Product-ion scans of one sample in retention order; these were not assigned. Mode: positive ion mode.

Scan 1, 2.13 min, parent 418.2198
| m/z | rel. int. |
|---|---|
| 119.0861 | 999 |
| 120.0894 | 727 |
| 121.0927 | 187 |

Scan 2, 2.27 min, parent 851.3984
| m/z | rel. int. |
|---|---|
| 91.9304 | 123 |
| 437.1941 | 999 |
| 438.1981 | 170 |

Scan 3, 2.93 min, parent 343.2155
| m/z | rel. int. |
|---|---|
| 59.0613 | 999 |
| 301.1417 | 894 |
| 302.1455 | 402 |

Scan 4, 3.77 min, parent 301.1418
| m/z | rel. int. |
|---|---|
| 91.9293 | 19 |
| 91.9340 | 10 |
| 102.0921 | 22 |
| 106.0657 | 82 |
| 123.1168 | 11 |
| 301.1420 | 999 |

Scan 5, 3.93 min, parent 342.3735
| m/z | rel. int. |
|---|---|
| 301.1417 | 999 |
| 302.1451 | 190 |
| 342.3736 | 337 |

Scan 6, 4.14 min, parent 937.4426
| m/z | rel. int. |
|---|---|
| 91.9290 | 237 |
| 96.9240 | 46 |
| 301.1414 | 999 |
| 326.7357 | 49 |
| 328.7995 | 54 |
| 348.0689 | 56 |
| 509.8799 | 68 |
| 659.2902 | 956 |
| 660.2908 | 248 |

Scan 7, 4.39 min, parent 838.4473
| m/z | rel. int. |
|---|---|
| 91.9292 | 140 |
| 91.9343 | 42 |
| 111.0923 | 973 |
| 170.1292 | 999 |

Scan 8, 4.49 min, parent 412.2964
| m/z | rel. int. |
|---|---|
| 59.0614 | 178 |
| 74.0976 | 41 |
| 80.9487 | 46 |
| 301.1413 | 46 |
| 376.3189 | 999 |
| 377.3240 | 177 |
| 412.2965 | 268 |

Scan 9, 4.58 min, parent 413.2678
| m/z | rel. int. |
|---|---|
| 59.0613 | 227 |
| 91.9295 | 51 |
| 301.1425 | 63 |
| 376.3191 | 999 |
| 377.3228 | 318 |
| 413.2640 | 623 |

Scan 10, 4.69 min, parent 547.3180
| m/z | rel. int. |
|---|---|
| 185.0716 | 118 |
| 229.0609 | 432 |
| 261.0875 | 999 |
| 262.0893 | 52 |

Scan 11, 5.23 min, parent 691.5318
| m/z | rel. int. |
|---|---|
| 59.0613 | 23 |
| 80.9490 | 14 |
| 91.9286 | 76 |
| 91.9347 | 31 |
| 184.0740 | 23 |
| 301.1418 | 22 |
| 331.0839 | 18 |
| 379.2645 | 20 |
| 413.2687 | 69 |
| 453.2973 | 18 |
| 617.1447 | 18 |
| 691.5286 | 999 |

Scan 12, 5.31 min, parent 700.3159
| m/z | rel. int. |
|---|---|
| 73.0292 | 141 |
| 659.2888 | 999 |
| 660.2951 | 224 |

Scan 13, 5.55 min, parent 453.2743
| m/z | rel. int. |
|---|---|
| 59.0613 | 135 |
| 89.0606 | 45 |
| 132.0071 | 65 |
| 132.9911 | 81 |
| 173.0339 | 76 |
| 301.1411 | 102 |
| 337.1668 | 42 |
| 413.2669 | 999 |

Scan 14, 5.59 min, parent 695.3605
| m/z | rel. int. |
|---|---|
| 59.0613 | 999 |
| 91.9278 | 201 |
| 91.9343 | 154 |

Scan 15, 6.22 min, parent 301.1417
| m/z | rel. int. |
|---|---|
| 57.0207 | 9 |
| 91.9272 | 16 |
| 91.9334 | 54 |
| 102.0920 | 20 |
| 106.0656 | 60 |
| 197.2411 | 11 |
| 279.2022 | 11 |
| 283.1767 | 16 |
| 301.1419 | 999 |

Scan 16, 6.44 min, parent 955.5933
| m/z | rel. int. |
|---|---|
| 86.0973 | 37 |
| 91.9329 | 33 |
| 137.1831 | 31 |
| 184.0740 | 281 |
| 219.1749 | 43 |
| 406.0709 | 27 |
| 466.3878 | 35 |
| 585.1884 | 37 |
| 677.4066 | 50 |
| 955.5943 | 999 |

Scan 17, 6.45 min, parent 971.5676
| m/z | rel. int. |
|---|---|
| 85.9207 | 32 |
| 91.9311 | 351 |
| 184.0740 | 244 |
| 187.2281 | 39 |
| 565.3032 | 38 |
| 971.5649 | 999 |

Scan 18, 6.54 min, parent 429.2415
| m/z | rel. int. |
|---|---|
| 59.0613 | 419 |
| 80.9487 | 60 |
| 88.1129 | 42 |
| 91.9286 | 75 |
| 114.9806 | 58 |
| 132.0070 | 743 |
| 132.9910 | 651 |
| 150.0177 | 76 |
| 156.0067 | 331 |
| 173.0335 | 999 |
| 174.0175 | 79 |
| 174.1489 | 109 |
| 191.0444 | 460 |

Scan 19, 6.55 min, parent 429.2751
| m/z | rel. int. |
|---|---|
| 59.0613 | 350 |
| 80.9486 | 151 |
| 85.0654 | 52 |
| 88.1127 | 43 |
| 91.9313 | 42 |
| 132.0070 | 639 |
| 132.9910 | 582 |
| 150.0176 | 107 |
| 151.0021 | 43 |
| 156.0068 | 304 |
| 173.0335 | 999 |
| 174.1496 | 53 |
| 191.0443 | 390 |
| 429.2803 | 308 |

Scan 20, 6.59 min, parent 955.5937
| m/z | rel. int. |
|---|---|
| 86.0971 | 74 |
| 91.9294 | 263 |
| 113.0785 | 40 |
| 124.9997 | 45 |
| 125.8542 | 40 |
| 184.0739 | 488 |
| 249.8752 | 46 |
| 369.2049 | 58 |
| 512.9316 | 51 |
| 955.5948 | 999 |

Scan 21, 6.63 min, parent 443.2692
| m/z | rel. int. |
|---|---|
| 59.0613 | 999 |
| 71.0864 | 46 |
| 91.9319 | 99 |
| 323.2274 | 98 |
| 341.2371 | 354 |
| 359.2468 | 118 |
| 443.2744 | 140 |

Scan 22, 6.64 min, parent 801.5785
| m/z | rel. int. |
|---|---|
| 59.0612 | 46 |
| 323.2255 | 298 |
| 341.2367 | 999 |
| 342.2411 | 118 |
| 359.2473 | 304 |
| 397.2646 | 87 |
| 415.2754 | 88 |
| 443.2686 | 425 |
| 444.2725 | 59 |
| 663.5234 | 42 |
| 755.5688 | 67 |

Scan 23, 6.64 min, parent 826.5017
| m/z | rel. int. |
|---|---|
| 61.9643 | 45 |
| 73.0290 | 58 |
| 88.9979 | 193 |
| 91.9284 | 103 |
| 91.9336 | 64 |
| 184.0740 | 110 |
| 329.2435 | 769 |
| 432.1926 | 256 |
| 449.4542 | 55 |
| 450.2029 | 58 |
| 476.2195 | 64 |
| 742.5858 | 61 |
| 808.7903 | 64 |
| 826.4996 | 999 |

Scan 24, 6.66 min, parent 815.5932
| m/z | rel. int. |
|---|---|
| 184.0736 | 366 |
| 323.2251 | 264 |
| 341.2369 | 999 |
| 342.2401 | 122 |
| 359.2472 | 310 |
| 397.2621 | 56 |
| 415.2733 | 86 |
| 457.2844 | 541 |
| 458.2879 | 94 |

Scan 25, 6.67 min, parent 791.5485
| m/z | rel. int. |
|---|---|
| 91.9332 | 70 |
| 184.0738 | 253 |
| 323.2257 | 284 |
| 341.2369 | 999 |
| 342.2406 | 142 |
| 359.2469 | 336 |
| 397.2622 | 68 |
| 415.2729 | 133 |
| 433.2386 | 102 |
| 663.5181 | 54 |
| 681.5345 | 88 |
| 755.5750 | 94 |

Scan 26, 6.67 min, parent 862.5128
| m/z | rel. int. |
|---|---|
| 86.0972 | 159 |
| 125.0004 | 113 |
| 184.0735 | 999 |
| 862.5113 | 117 |

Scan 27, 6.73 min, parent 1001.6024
| m/z | rel. int. |
|---|---|
| 184.0733 | 49 |
| 259.1693 | 132 |
| 643.2936 | 999 |
| 644.2982 | 217 |

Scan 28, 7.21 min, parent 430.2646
| m/z | rel. int. |
|---|---|
| 59.0613 | 55 |
| 85.0656 | 101 |
| 91.9323 | 41 |
| 358.3086 | 999 |
| 359.3110 | 158 |
| 394.2851 | 110 |
| 430.2609 | 268 |

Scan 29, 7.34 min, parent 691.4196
| m/z | rel. int. |
|---|---|
| 82.0697 | 45 |
| 91.9317 | 212 |
| 219.0186 | 45 |
| 279.9398 | 55 |
| 286.8564 | 48 |
| 301.1424 | 462 |
| 344.9194 | 51 |
| 397.8850 | 47 |
| 413.2667 | 999 |
| 414.2704 | 101 |
| 424.1621 | 52 |
| 502.4103 | 53 |

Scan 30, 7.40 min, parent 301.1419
| m/z | rel. int. |
|---|---|
| 50.0343 | 7 |
| 91.9288 | 11 |
| 91.9336 | 10 |
| 93.0581 | 9 |
| 102.0920 | 16 |
| 106.0660 | 69 |
| 301.1418 | 999 |

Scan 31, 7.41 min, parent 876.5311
| m/z | rel. int. |
|---|---|
| 86.0972 | 142 |
| 91.9330 | 97 |
| 125.0003 | 65 |
| 184.0739 | 999 |
| 876.5250 | 107 |

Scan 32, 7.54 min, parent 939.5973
| m/z | rel. int. |
|---|---|
| 91.9314 | 35 |
| 103.9238 | 25 |
| 184.0741 | 201 |
| 188.8133 | 27 |
| 219.1741 | 248 |
| 707.0666 | 33 |
| 939.5969 | 999 |

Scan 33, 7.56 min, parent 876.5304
| m/z | rel. int. |
|---|---|
| 86.0972 | 197 |
| 91.9316 | 44 |
| 125.0005 | 105 |
| 184.0738 | 999 |
| 185.0777 | 42 |
| 876.5286 | 120 |

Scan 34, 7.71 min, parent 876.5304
| m/z | rel. int. |
|---|---|
| 86.0972 | 191 |
| 91.9302 | 48 |
| 125.0001 | 104 |
| 184.0737 | 999 |
| 876.5267 | 105 |

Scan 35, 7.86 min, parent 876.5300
| m/z | rel. int. |
|---|---|
| 86.0973 | 172 |
| 125.0003 | 97 |
| 184.0737 | 999 |
| 876.5286 | 126 |

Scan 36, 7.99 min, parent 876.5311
| m/z | rel. int. |
|---|---|
| 86.0973 | 185 |
| 91.9326 | 59 |
| 125.0003 | 105 |
| 184.0738 | 999 |
| 876.5309 | 105 |

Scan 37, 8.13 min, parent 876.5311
| m/z | rel. int. |
|---|---|
| 86.0972 | 178 |
| 91.9308 | 48 |
| 125.0005 | 99 |
| 184.0740 | 999 |
| 876.5236 | 135 |

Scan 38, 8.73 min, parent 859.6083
| m/z | rel. int. |
|---|---|
| 86.0975 | 61 |
| 91.9305 | 111 |
| 118.8560 | 45 |
| 184.0739 | 360 |
| 215.1576 | 53 |
| 352.2615 | 59 |
| 413.2674 | 999 |
| 414.2726 | 86 |
| 469.3303 | 978 |
| 470.3343 | 102 |
| 617.4026 | 59 |

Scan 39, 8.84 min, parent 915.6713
| m/z | rel. int. |
|---|---|
| 86.0971 | 54 |
| 125.0009 | 43 |
| 184.0737 | 461 |
| 469.3300 | 999 |
| 470.3325 | 137 |

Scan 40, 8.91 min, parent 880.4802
| m/z | rel. int. |
|---|---|
| 86.0972 | 179 |
| 125.0005 | 59 |
| 184.0737 | 999 |
| 880.4754 | 133 |

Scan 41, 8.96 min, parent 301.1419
| m/z | rel. int. |
|---|---|
| 91.9286 | 21 |
| 91.9341 | 19 |
| 93.0574 | 10 |
| 102.0923 | 18 |
| 106.0655 | 45 |
| 195.9010 | 11 |
| 201.1031 | 10 |
| 256.1185 | 11 |
| 294.6758 | 10 |
| 297.6733 | 10 |
| 301.1418 | 999 |

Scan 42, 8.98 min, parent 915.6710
| m/z | rel. int. |
|---|---|
| 86.0972 | 114 |
| 184.0738 | 413 |
| 469.3302 | 999 |
| 470.3309 | 144 |

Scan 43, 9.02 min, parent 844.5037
| m/z | rel. int. |
|---|---|
| 86.0972 | 204 |
| 91.9319 | 73 |
| 125.0006 | 131 |
| 184.0738 | 999 |
| 844.4950 | 67 |

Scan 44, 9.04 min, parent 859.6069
| m/z | rel. int. |
|---|---|
| 86.0971 | 98 |
| 88.9123 | 41 |
| 91.9311 | 323 |
| 128.8896 | 43 |
| 184.0739 | 508 |
| 293.0433 | 58 |
| 413.2665 | 969 |
| 414.2694 | 181 |
| 469.3305 | 999 |
| 470.3368 | 100 |
| 636.1840 | 58 |

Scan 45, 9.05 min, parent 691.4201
| m/z | rel. int. |
|---|---|
| 91.9288 | 77 |
| 228.8354 | 79 |
| 301.1416 | 666 |
| 380.2155 | 87 |
| 383.9459 | 84 |
| 413.2671 | 999 |
| 414.2722 | 119 |
| 549.5281 | 88 |

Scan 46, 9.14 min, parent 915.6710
| m/z | rel. int. |
|---|---|
| 86.0974 | 105 |
| 184.0735 | 521 |
| 469.3302 | 999 |
| 470.3325 | 146 |

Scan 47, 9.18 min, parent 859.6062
| m/z | rel. int. |
|---|---|
| 86.0973 | 294 |
| 91.9295 | 118 |
| 120.8515 | 55 |
| 120.9364 | 45 |
| 125.0005 | 99 |
| 156.8860 | 55 |
| 184.0739 | 999 |
| 198.0890 | 90 |
| 301.0864 | 45 |
| 301.1406 | 184 |
| 413.2667 | 968 |
| 414.2723 | 199 |
| 452.2941 | 62 |
| 469.3302 | 989 |
| 470.3317 | 69 |
| 543.1956 | 57 |

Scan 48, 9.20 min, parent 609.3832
| m/z | rel. int. |
|---|---|
| 59.0613 | 999 |
| 73.0476 | 43 |
| 91.0581 | 98 |
| 91.9316 | 167 |
| 285.0107 | 90 |
| 299.0638 | 40 |
| 355.0682 | 222 |

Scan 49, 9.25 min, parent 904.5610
| m/z | rel. int. |
|---|---|
| 86.0972 | 182 |
| 91.9284 | 112 |
| 91.9347 | 59 |
| 125.0003 | 107 |
| 184.0738 | 999 |
| 904.5557 | 95 |

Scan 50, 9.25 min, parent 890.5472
| m/z | rel. int. |
|---|---|
| 86.0971 | 243 |
| 91.9319 | 140 |
| 125.0005 | 70 |
| 184.0740 | 999 |
| 890.5396 | 43 |

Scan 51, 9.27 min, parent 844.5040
| m/z | rel. int. |
|---|---|
| 86.0972 | 210 |
| 91.9301 | 235 |
| 125.0002 | 62 |
| 184.0737 | 999 |
| 844.4937 | 72 |

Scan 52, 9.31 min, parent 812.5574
| m/z | rel. int. |
|---|---|
| 86.0973 | 172 |
| 91.9314 | 41 |
| 125.0006 | 109 |
| 184.0739 | 999 |
| 812.5571 | 87 |

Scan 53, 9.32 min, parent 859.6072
| m/z | rel. int. |
|---|---|
| 86.0972 | 271 |
| 91.9273 | 62 |
| 91.9334 | 159 |
| 125.0000 | 65 |
| 184.0739 | 999 |
| 198.0895 | 52 |
| 413.2673 | 654 |
| 414.2682 | 58 |
| 469.3296 | 474 |
| 470.3332 | 116 |

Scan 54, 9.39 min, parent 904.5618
| m/z | rel. int. |
|---|---|
| 86.0972 | 207 |
| 91.9306 | 129 |
| 124.9999 | 135 |
| 184.0739 | 999 |
| 904.5678 | 138 |

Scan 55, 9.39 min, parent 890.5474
| m/z | rel. int. |
|---|---|
| 86.0972 | 206 |
| 91.9283 | 59 |
| 125.0005 | 120 |
| 184.0738 | 999 |
| 890.5449 | 89 |

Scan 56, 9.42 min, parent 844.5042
| m/z | rel. int. |
|---|---|
| 86.0972 | 104 |
| 91.9294 | 119 |
| 125.0004 | 67 |
| 184.0739 | 999 |
| 844.4963 | 135 |

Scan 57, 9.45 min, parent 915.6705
| m/z | rel. int. |
|---|---|
| 86.0970 | 56 |
| 91.9311 | 46 |
| 184.0737 | 698 |
| 469.3298 | 999 |
| 470.3341 | 196 |

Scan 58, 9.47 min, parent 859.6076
| m/z | rel. int. |
|---|---|
| 86.0971 | 229 |
| 91.9326 | 123 |
| 125.0001 | 107 |
| 184.0739 | 999 |
| 185.0766 | 49 |
| 198.0894 | 160 |
| 413.2676 | 508 |
| 414.2694 | 58 |
| 469.3311 | 475 |
| 470.3305 | 44 |

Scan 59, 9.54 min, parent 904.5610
| m/z | rel. int. |
|---|---|
| 86.0972 | 211 |
| 125.0004 | 127 |
| 184.0737 | 999 |
| 904.5479 | 116 |

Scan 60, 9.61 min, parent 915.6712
| m/z | rel. int. |
|---|---|
| 86.0972 | 107 |
| 91.9293 | 147 |
| 125.0003 | 93 |
| 184.0737 | 580 |
| 469.3300 | 999 |
| 470.3334 | 134 |

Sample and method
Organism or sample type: Homo sapiens
MS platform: Q-Exactive
Preparation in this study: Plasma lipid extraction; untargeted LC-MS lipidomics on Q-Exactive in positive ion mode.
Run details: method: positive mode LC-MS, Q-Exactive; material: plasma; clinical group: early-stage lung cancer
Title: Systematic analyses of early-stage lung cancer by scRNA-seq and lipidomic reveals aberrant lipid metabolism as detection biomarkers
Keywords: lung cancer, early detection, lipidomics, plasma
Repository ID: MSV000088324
